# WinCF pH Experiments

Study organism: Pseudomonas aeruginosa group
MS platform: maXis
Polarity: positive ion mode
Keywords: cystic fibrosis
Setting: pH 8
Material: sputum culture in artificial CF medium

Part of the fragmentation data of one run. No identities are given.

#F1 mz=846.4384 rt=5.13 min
119.0858 43
120.0894 17
127.0358 12
135.0827 15
147.0624 15
155.0739 14
184.0717 13
221.1118 14
236.8592 17
260.0931 13
281.1427 37
281.2447 11
306.8510 11
315.1871 13
379.0755 14
383.2551 12
385.4101 12
391.7068 13
415.2126 100
415.2629 14
416.2171 17
417.2127 13
419.3022 15
432.2316 15
437.1937 28
438.1970 14
439.1841 12
454.1986 12
460.2598 12
487.1935 12
562.8932 12
589.1994 12
613.1185 13
614.8751 12
630.8309 14
810.0049 12

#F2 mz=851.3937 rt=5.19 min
119.0852 10
120.0895 11
184.0752 8
204.1017 8
228.0406 12
240.1369 11
265.1734 9
307.1055 8
309.1467 8
313.1474 8
317.2269 10
355.2692 10
382.1744 8
382.9364 7
410.0936 7
415.2016 12
426.8706 10
437.1907 100
437.2886 14
438.1970 25
438.2841 11
439.2052 8
444.7718 8
464.9373 8
471.1730 9
478.7628 8
507.1065 8
583.2849 7
612.2580 12
652.5989 10
717.4468 9
807.8290 8
807.9948 12
808.9929 7
810.0000 8
843.8087 7

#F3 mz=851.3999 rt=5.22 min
119.0821 7
154.0830 9
168.0611 7
201.0772 10
223.1592 10
264.2744 7
284.1359 7
284.9641 7
319.1062 9
337.1258 7
354.1986 8
369.2635 9
394.2567 7
416.2231 11
423.1743 10
426.8091 8
435.2775 7
435.7007 9
437.1938 100
438.1997 18
439.2038 16
440.3226 7
463.2973 11
480.2603 9
531.1176 8
533.9341 9
551.1493 9
554.0030 7
636.7466 7
642.2861 9
693.0648 9
724.9792 8
725.1719 10
733.8803 8
792.5126 15
807.9952 44

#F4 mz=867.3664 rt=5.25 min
84.0795 14
120.0742 11
138.0550 18
155.0293 9
160.9279 15
185.0959 13
256.1204 11
275.0553 10
295.1331 12
309.1604 13
341.6884 17
399.2729 12
403.1110 11
437.1927 11
438.1905 13
453.1683 100
454.1673 28
455.1720 10
456.2471 11
456.6803 13
473.7780 11
477.2414 10
510.3746 10
536.1865 9
545.8171 11
551.2595 11
559.2563 11
604.5207 11
626.4600 10
665.1141 12
673.1613 9
687.1738 12
718.6981 11
724.2562 9
802.6672 13
832.9358 9

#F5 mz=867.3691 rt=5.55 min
247.0718 13
253.0694 10
355.1755 9
427.0636 12
433.1980 9
433.9471 14
437.1889 26
438.1913 18
440.1472 10
448.2664 10
449.2475 10
452.2143 9
453.1665 100
454.1729 40
455.1685 10
456.1752 14
457.0078 10
457.1862 9
467.2031 10
470.8062 10
476.1089 9
484.9500 15
524.9327 9
533.2634 9
539.1644 10
550.0890 12
572.9565 9
587.1436 9
601.0365 10
601.6751 10
605.5430 10
607.1827 10
627.5306 9
663.2191 9
725.1021 9
861.2316 10

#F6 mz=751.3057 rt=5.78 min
55.0163 9
115.0740 10
157.0806 9
175.1119 11
184.0752 9
201.1251 11
213.1104 11
267.2393 9
272.8611 9
326.2761 10
335.2152 12
337.1605 10
337.2279 14
357.3592 9
365.1355 10
371.1681 9
377.9543 9
413.8135 12
417.0994 10
434.0922 13
437.1207 10
437.1941 100
438.1968 29
439.1804 19
455.1570 10
456.0989 10
461.1177 11
495.3447 9
517.0880 10
547.9698 11
567.3132 9
585.8705 12
594.1705 11
608.9965 12
616.4261 9
690.7170 11

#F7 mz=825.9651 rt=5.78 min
184.0697 10
237.0369 10
239.1256 11
281.2083 11
294.0688 9
296.8364 11
298.9292 9
329.1441 9
337.2426 11
339.2825 10
349.2032 14
355.1456 9
383.1309 11
423.1293 11
423.1702 10
437.1930 100
438.1931 18
439.1387 11
439.2002 10
453.1786 11
488.7352 9
510.6804 12
544.2119 12
547.1094 12
558.8418 11
559.0063 17
578.1737 10
589.2240 10
634.6666 10
666.8229 10
682.9497 10
693.9703 10
698.1132 10
731.2141 12
764.0214 12
825.9733 17

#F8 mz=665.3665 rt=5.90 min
104.0660 8
136.0815 8
142.9392 14
144.9353 8
184.0724 9
229.0833 9
253.1736 8
259.1963 9
273.0612 9
275.1609 8
288.1876 8
298.8706 8
304.2312 8
311.1104 8
311.1945 8
320.2610 9
329.1727 9
331.0363 11
339.2128 7
357.0322 8
359.0445 8
359.2366 9
395.2437 9
415.2014 12
419.1884 10
424.1846 8
436.2316 9
436.9252 9
437.1919 100
438.1962 53
439.2068 11
440.2013 11
471.1685 8
487.3253 9
561.5515 9
663.4340 11

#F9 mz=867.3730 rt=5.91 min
94.0832 5
249.1446 5
265.3222 4
281.1275 5
351.2082 5
354.1647 5
364.8532 5
376.1131 5
415.2128 5
419.1722 5
424.2093 6
430.0840 5
437.1960 20
438.2223 5
442.7784 5
448.0770 5
452.0325 4
453.1658 100
453.2362 4
453.2435 11
453.2843 6
454.1184 5
454.1693 32
455.1653 15
456.1577 5
456.9949 4
478.5409 6
518.9655 4
559.0907 5
572.9136 6
615.4837 5
641.1528 4
768.3900 6
792.9824 5
824.9297 4
864.5306 4

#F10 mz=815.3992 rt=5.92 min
119.0874 11
142.9369 11
160.0994 8
182.9038 8
184.0727 68
184.1050 10
185.0684 8
251.1315 9
291.0055 8
303.2304 48
304.2340 19
320.2113 9
337.2315 8
339.1836 8
342.1039 9
361.0360 8
397.3292 10
406.7151 8
415.2179 12
416.2431 8
421.1565 8
423.1765 8
432.2345 9
437.1938 100
438.1901 16
438.2850 8
439.1471 10
439.1927 19
440.2358 8
440.3974 8
441.1987 9
455.3519 8
469.1600 10
565.1373 8
587.0449 8
624.3328 8

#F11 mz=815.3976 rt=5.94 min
130.0854 10
135.0771 15
184.0733 30
184.0995 13
185.0771 11
215.1261 9
242.8564 8
245.1105 9
248.0947 12
271.9982 9
274.8809 10
281.2416 8
284.1292 10
303.2289 34
308.3469 10
319.1843 9
321.1512 10
387.1920 9
401.1064 9
404.3336 9
437.1933 100
437.2450 19
438.1987 27
439.1955 12
440.1849 9
450.8459 9
461.1276 12
507.2946 9
570.3190 10
580.3745 8
586.2556 9
596.7996 9
604.5408 8
656.1890 9
743.2963 9
813.6952 8

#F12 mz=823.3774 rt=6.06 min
119.0875 11
125.8691 10
135.0806 14
176.0628 10
184.0698 9
186.0845 8
232.9264 7
246.0887 8
250.9552 9
353.8994 9
363.1582 14
371.2180 8
378.0858 8
387.1920 15
401.2657 9
404.4215 9
409.1781 18
415.2087 9
415.6757 10
437.1952 100
438.2010 19
438.2436 10
439.1993 15
454.2542 7
480.9706 9
535.2807 9
541.1049 8
542.1829 7
543.1321 8
562.0466 8
572.2527 9
574.0563 7
597.0522 11
634.5966 10
760.4653 8
767.2832 8
